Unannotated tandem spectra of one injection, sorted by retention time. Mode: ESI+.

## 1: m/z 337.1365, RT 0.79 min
95.0834	162
100.0758	213
129.1071	273
133.0516	213
137.0605	213
137.9909	171
138.0645	179
153.0832	188
157.9979	213
164.0251	179
167.0822	248
171.0298	179
173.0876	239
187.0391	205
200.0690	205
209.0520	179
212.0728	179
224.0392	162
225.1089	205
226.1583	162
233.0686	213
237.0621	179
249.1614	641
250.0628	171
251.0920	188
255.0585	171
271.9431	196
272.1714	999
294.1371	171
299.1265	179
300.6829	196
310.8172	222
331.1988	213
333.1920	196
335.1511	171
335.2203	213

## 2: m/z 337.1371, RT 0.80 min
107.0516	250
129.1051	364
136.0683	260
137.0558	250
139.0345	333
155.0847	208
157.0520	219
167.0654	208
173.0955	198
183.0711	198
198.9763	208
203.0186	250
207.9752	208
209.0835	208
220.0512	229
225.1148	219
226.1508	385
227.0640	198
227.1697	239
249.1610	999
255.0552	208
258.0648	302
263.1072	239
266.0438	198
266.9784	146
272.1715	697
274.0817	229
277.0589	198
298.0578	219
319.1129	208
319.1697	302
320.1545	271
321.0410	208
321.1478	229
322.1177	208
335.2132	177

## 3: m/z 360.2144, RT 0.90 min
101.1127	56
105.0328	233
107.0639	47
123.0390	47
133.0309	56
133.0859	71
162.9318	47
163.0409	52
163.0746	999
164.0780	143
175.0708	47
175.1102	49
183.0630	45
193.0444	61
199.1811	61
200.0942	49
201.9887	63
225.1505	47
227.1749	45
229.1018	49
237.1415	54
245.0479	47
247.1471	45
250.0752	49
265.0394	45
297.0905	47
326.9713	59
358.1993	45

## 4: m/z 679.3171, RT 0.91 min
146.9946	64
151.0065	58
163.1958	50
171.0635	64
195.0358	64
248.0826	61
264.0368	56
277.0457	66
334.1746	40
335.1776	53
336.8128	50
337.1035	652
337.1961	58
338.1078	138
355.1041	66
365.1364	999
366.1397	318
367.1401	90
459.5556	56
491.0173	61
526.5687	53
531.9205	50
559.2358	64
571.9796	64
601.6473	64
675.9462	56

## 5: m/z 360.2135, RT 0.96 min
96.0650	76
105.0331	686
112.9907	66
149.0581	136
157.0855	70
163.0751	999
164.0785	98
165.0809	66
176.0561	60
183.0791	63
185.1682	44
187.0227	79
193.0499	63
204.0994	85
213.1540	57
217.0763	70
219.0494	66
225.0693	66
244.1274	63
247.1296	54
249.0983	70
253.9196	60
258.0392	60
301.1621	70
303.1095	70
311.1326	60
332.2162	63
335.2032	76

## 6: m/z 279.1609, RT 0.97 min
74.9694	47
83.0652	41
91.0538	168
109.0647	74
114.0534	121
116.0701	687
117.0529	60
119.0503	84
120.0512	41
122.0677	41
136.0755	999
137.0763	98
143.0724	43
147.0441	72
149.0199	43
153.0462	43
162.0776	51
167.0307	41
170.0612	41
173.0457	60
174.0541	45
174.1025	55
176.1484	55
209.9036	49
210.0189	53
216.1019	47
219.0485	45
223.1560	41
231.1389	51
235.1006	49
238.0027	41
238.0572	45
243.1188	51
262.1068	162
263.0491	41
263.2447	43

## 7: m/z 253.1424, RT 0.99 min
103.0520	96
105.0322	117
108.0868	67
111.0756	64
115.0758	53
118.0618	61
120.0816	298
129.0907	56
135.1152	67
139.1189	51
141.0557	53
145.9767	59
148.8130	59
149.0605	64
153.0511	67
156.0420	59
160.9884	53
162.0934	64
163.0765	115
165.1243	56
166.0859	999
167.0892	144
182.1200	53
195.1219	61
199.0773	67
203.0611	61
206.0758	53
207.0701	61
207.1115	314
211.0971	115
213.0205	56
215.0597	56
230.0248	59
231.9285	61
239.1237	59
251.1252	64

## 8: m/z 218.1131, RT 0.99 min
105.0464	325
106.0828	325
107.0866	275
110.0720	250
110.0887	287
119.0534	237
120.0774	374
124.0445	250
128.0492	749
131.0625	275
132.0694	574
133.0630	275
143.0595	312
143.0753	574
144.0731	262
145.0736	999
146.0835	524
157.0645	250
158.0553	262
158.0752	325
162.0726	312
172.0842	500
173.0483	275
173.0797	275
176.0798	562
178.7813	250
181.0161	275
183.8871	275
184.1029	250
185.0754	374
187.0254	250
188.0383	250
191.0744	262
192.0621	300
192.1724	250
204.9810	300

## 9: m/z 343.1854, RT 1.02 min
105.0326	532
106.0372	149
123.0104	57
163.0746	999
164.0769	132
169.0800	50
176.1067	47
181.0483	94
185.0133	50
185.0647	52
185.1133	55
195.0608	47
199.0943	159
205.1120	55
210.1573	47
213.1657	47
216.1312	55
239.0254	47
272.0349	50
273.1083	57
283.1319	57
289.0340	50
303.0872	60
307.1822	60
309.1997	50
327.1296	60
331.1553	47
340.1858	60

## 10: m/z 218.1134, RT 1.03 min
97.0654	127
105.0347	141
107.0757	112
120.0447	117
125.0675	132
127.0028	102
130.0958	132
131.0568	205
134.0879	107
135.0543	107
139.0767	122
145.0755	492
146.0805	195
147.0911	171
153.0708	136
155.0724	127
157.0757	219
158.0684	253
162.0726	122
167.0719	107
170.0379	117
172.0858	200
173.0648	112
174.1024	999
176.0825	171
178.1200	175
179.0033	175
182.1146	136
183.1025	146
185.0770	127
186.9547	107
191.0771	185
195.0469	112
204.0398	146
213.9124	117
215.0218	117

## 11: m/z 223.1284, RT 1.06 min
95.0833	65
99.0441	62
103.0535	122
105.0353	74
107.0454	76
107.0865	105
111.0441	57
120.0294	68
120.0805	863
121.0867	65
122.0902	59
125.0608	65
134.1339	76
141.0320	57
141.9529	68
149.0611	59
160.9879	57
161.1070	57
162.0193	65
163.0739	65
165.0527	59
166.0855	999
167.0746	62
167.0929	232
177.1020	238
181.0508	79
183.9895	59
184.0300	59
193.0498	62
199.0632	105
202.0197	57
203.0259	59
206.0781	144
207.0630	57
209.0173	62
212.1623	79

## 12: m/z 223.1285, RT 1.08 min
91.0706	89
93.0680	75
97.0634	60
97.9705	60
97.9921	63
99.0421	72
103.0550	182
105.0307	66
109.0999	69
110.0700	63
111.0451	69
117.0722	83
120.0804	924
121.0833	167
133.0262	63
143.0724	66
155.0623	63
162.0522	66
165.0246	72
166.0862	999
167.0925	116
177.1022	409
178.1057	119
179.0989	69
180.9492	63
181.0802	63
183.0710	63
187.0307	63
189.1358	86
195.1051	63
205.1101	66
206.0785	81
206.9097	78
207.0567	95
208.0955	72
209.0776	72

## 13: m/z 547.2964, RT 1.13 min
95.0097	32
115.0519	34
117.0670	65
118.0662	133
143.0701	59
144.0797	109
145.0922	31
146.0606	431
147.0613	66
148.0596	34
159.0902	159
170.0603	100
171.0635	50
188.0698	845
189.0731	136
205.0970	999
205.9385	35
206.0987	122
231.1706	50
234.0856	37
271.0452	32
337.1056	205
365.1340	35
526.9816	59

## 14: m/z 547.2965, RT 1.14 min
118.0641	97
132.0794	49
133.0836	39
142.0658	36
144.0817	49
146.0606	220
159.0886	36
170.0582	56
188.0707	668
189.0767	77
205.0969	999
206.1005	124
207.1024	33
261.1292	35
337.1038	113

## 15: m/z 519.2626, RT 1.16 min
118.0663	48
132.0816	30
144.0794	83
146.0600	230
159.0935	37
170.0597	54
188.0700	581
189.0721	71
205.0977	999
206.1005	140

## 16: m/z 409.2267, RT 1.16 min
108.0476	48
115.0546	39
117.0573	46
118.0636	166
130.0641	46
132.0826	44
143.0773	39
144.0796	160
146.0609	340
146.1065	50
147.0640	68
159.0902	112
160.0715	52
163.0740	39
170.0533	48
188.0704	999
189.0738	176
203.0782	52
205.0970	709
206.0980	81
208.1043	52
211.0894	41
254.1004	39
257.2192	41
291.0149	39
325.1691	56
327.1153	54
363.1666	39
364.8471	52

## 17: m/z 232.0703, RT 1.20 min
105.0317	666
116.0676	564
122.0112	794
126.9670	564
136.0730	538
159.9683	487
170.1572	487
178.8185	512
185.1647	999
189.0180	359
195.0608	538
197.0598	512
200.0604	666
205.0408	512
215.0131	487
218.0383	691
218.0706	589
224.1075	589
230.1593	768

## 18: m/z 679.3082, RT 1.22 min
105.0328	53
123.0456	55
173.0405	42
197.0486	48
229.0398	46
242.9856	44
243.1127	46
257.1043	42
261.0954	51
270.1165	46
273.0360	53
274.9548	44
285.0656	51
330.0995	53
334.1507	88
337.1037	579
338.1093	231
339.1084	75
365.0559	42
365.1358	999
365.7476	42
366.1385	341
367.1436	37
367.1750	55
368.1434	48
369.1149	121
398.1605	44
442.1205	42
565.0675	55
602.0669	46
668.2504	44

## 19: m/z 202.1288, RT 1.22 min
91.0564	35
103.0534	43
107.0866	45
113.0415	45
114.0458	41
115.0537	200
116.0622	37
117.0566	250
118.0641	167
122.1144	54
127.0499	43
127.0656	56
128.0469	43
128.0739	54
128.9530	41
130.0640	111
131.0727	91
132.0815	89
137.9675	41
142.0679	91
143.0715	210
144.0816	74
146.0597	353
149.0606	58
155.0600	83
159.0910	217
160.0728	39
167.0745	47
170.0597	80
177.0865	50
181.0918	50
181.9564	41
188.0700	999
200.2011	39

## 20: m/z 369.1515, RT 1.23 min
109.9907	377
113.1260	377
143.0701	396
155.0055	452
157.0828	980
185.0488	528
188.0712	415
189.1551	452
207.0609	377
229.0939	358
233.0381	490
233.0775	999
234.0771	641
245.0666	471
258.0137	358
267.2809	377
283.0816	603
290.0353	358
298.0646	358
301.1414	358
302.1118	415
312.0275	358
315.2142	415
321.6932	377
332.1147	434
338.0948	377
350.1522	245
357.1441	396
361.2100	377
366.1385	339
367.1447	773
367.1939	641

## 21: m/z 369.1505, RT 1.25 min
102.0586	536
110.0720	487
112.9949	463
128.9597	609
145.0772	560
157.0840	902
158.0952	658
200.0097	487
205.0976	536
206.0555	512
207.0613	877
212.0292	487
212.9305	463
229.0758	609
233.0832	999
234.0773	512
248.9288	463
255.9959	463
258.0360	560
260.0265	512
303.1875	512
307.1924	463
322.0463	463
324.0797	463
326.1986	560
327.0719	536
331.1262	463
335.1180	463
349.1412	414
350.1556	487
366.1437	634
367.1453	877
367.2137	755

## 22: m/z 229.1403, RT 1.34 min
75.0073	46
105.0332	46
114.1307	38
116.0728	44
117.9301	46
118.0851	568
129.0637	40
135.0382	48
138.0914	66
139.9833	42
143.9896	40
145.0964	46
145.9359	40
149.0593	155
153.1004	46
155.1190	153
171.0506	46
175.1156	46
177.0892	52
183.0308	44
183.1128	999
184.1180	197
185.1175	48
186.9521	42
187.1642	52
191.1512	46
197.0487	46
198.0323	58
199.0606	40
211.1036	54
211.1352	46
212.1625	42
214.0841	40
226.0466	40
227.0941	87
227.1870	40

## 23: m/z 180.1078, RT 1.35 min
91.0327	151
97.9682	115
107.0845	115
108.0889	121
109.0647	115
118.0446	127
119.0512	121
127.0522	145
133.1548	127
136.0521	139
137.0265	121
137.0745	145
141.9583	194
142.0659	157
143.0702	139
143.1069	841
144.1091	164
145.0150	133
150.1014	170
151.0310	145
151.0701	127
155.0377	145
161.0590	151
162.0768	291
164.0683	151
165.0912	151
167.1413	133
168.0706	164
170.8063	127
171.0338	115
171.0850	999
171.1520	145
172.0872	297
173.0471	133
173.0876	151

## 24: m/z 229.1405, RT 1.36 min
95.0853	41
96.9322	34
102.0948	37
116.0694	134
118.0618	37
118.0854	517
119.0898	59
120.0927	39
129.9257	53
138.0941	73
149.0590	36
149.1310	37
151.1067	45
155.1166	153
165.0860	41
165.9430	41
166.9768	34
173.1137	53
182.2193	45
183.0361	39
183.1128	999
184.1130	121
191.0193	41
193.0858	37
193.1549	39
197.0095	39
199.0646	32
207.0329	34
211.0662	36
211.1049	78
212.0785	34
213.0680	41
217.0793	78
227.0910	39

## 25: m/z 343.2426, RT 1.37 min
105.0341	36
163.0750	179
164.0745	38
183.0992	999
184.1020	112

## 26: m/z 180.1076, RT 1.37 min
74.9970	103
97.9706	103
107.0886	103
108.9921	94
109.9157	103
111.0080	103
113.0648	94
119.0512	116
119.0968	112
123.0147	125
123.0434	89
125.0564	89
125.0963	178
127.0029	120
129.0229	165
132.0055	89
137.0270	103
137.0954	85
138.0493	107
139.9646	98
141.0167	85
141.9583	67
143.1062	674
144.1056	192
149.1917	89
156.0345	89
163.0045	94
163.1272	103
165.0835	214
168.0860	143
169.9835	98
171.0860	999
171.1338	129
173.0468	107
173.0823	134
177.0892	116

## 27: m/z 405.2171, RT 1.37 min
108.9973	54
123.0100	103
127.0048	77
143.1079	50
155.0377	108
159.0333	59
162.0498	59
173.0376	81
180.0891	50
181.0532	122
191.0811	61
199.0639	126
200.0689	59
210.0968	63
211.1096	83
217.0753	151
218.0833	61
222.9660	61
227.0540	115
229.1187	50
233.0746	54
235.0878	50
245.0690	999
246.0711	103
247.1155	54
263.0796	245
264.0810	54
266.0666	72
267.0666	54
309.0913	56
341.1606	95
352.1155	54
359.1703	279
360.1802	61
385.1715	54
403.2152	56

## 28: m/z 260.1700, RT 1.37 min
109.0398	44
110.0700	44
118.0489	44
125.0953	68
129.9696	44
132.1023	110
133.1071	43
135.0567	55
137.0233	44
140.9943	44
141.0180	39
142.9774	39
143.1055	98
144.0636	44
144.1101	43
147.1200	41
155.9849	39
162.0800	123
171.0853	217
180.0906	999
181.0888	80
182.1066	43
183.9789	39
188.0929	39
199.0628	98
200.0671	41
212.0756	43
217.0750	96
218.0853	57
220.0748	41
232.9987	39
235.1251	48
240.0871	46
242.1340	41
243.0308	76
244.1185	64

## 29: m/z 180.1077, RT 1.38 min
96.9929	74
97.0948	78
97.9725	82
107.9897	74
108.9962	89
112.9950	71
113.9651	93
118.0445	85
121.0292	89
123.0125	78
124.9653	74
125.0953	160
133.0309	97
135.0635	93
136.9325	85
138.0889	78
141.0203	85
141.9594	85
143.1073	650
144.1113	63
155.0362	134
159.9703	245
162.0806	93
162.9800	74
163.1273	78
165.0911	89
168.0911	82
169.0980	82
170.0664	111
171.0861	999
173.0823	89
177.0548	85
178.0603	104
178.0894	119
178.1306	82

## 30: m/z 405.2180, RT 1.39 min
110.0741	56
115.0075	56
123.0125	96
127.0073	91
143.0915	59
144.0755	64
145.0174	59
153.0659	59
155.0382	145
163.0359	81
173.0640	64
176.1353	61
177.0548	59
180.0917	61
181.0568	174
199.0609	174
217.0738	199
218.0853	69
229.1150	71
235.0806	83
244.0615	59
245.0709	999
246.0732	135
246.1136	59
247.0710	61
251.0762	56
253.0586	66
263.0801	218
264.0758	56
265.0620	61
265.0880	56
324.1085	64
341.1701	88
359.1748	243
360.1742	147
403.2191	59

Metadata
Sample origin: Homo sapiens
Mass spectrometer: maXis
Preparation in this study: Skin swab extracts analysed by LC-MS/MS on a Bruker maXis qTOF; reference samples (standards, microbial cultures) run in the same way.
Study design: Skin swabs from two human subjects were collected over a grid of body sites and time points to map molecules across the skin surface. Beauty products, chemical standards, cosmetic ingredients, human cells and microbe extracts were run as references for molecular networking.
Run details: material: skin swab
Data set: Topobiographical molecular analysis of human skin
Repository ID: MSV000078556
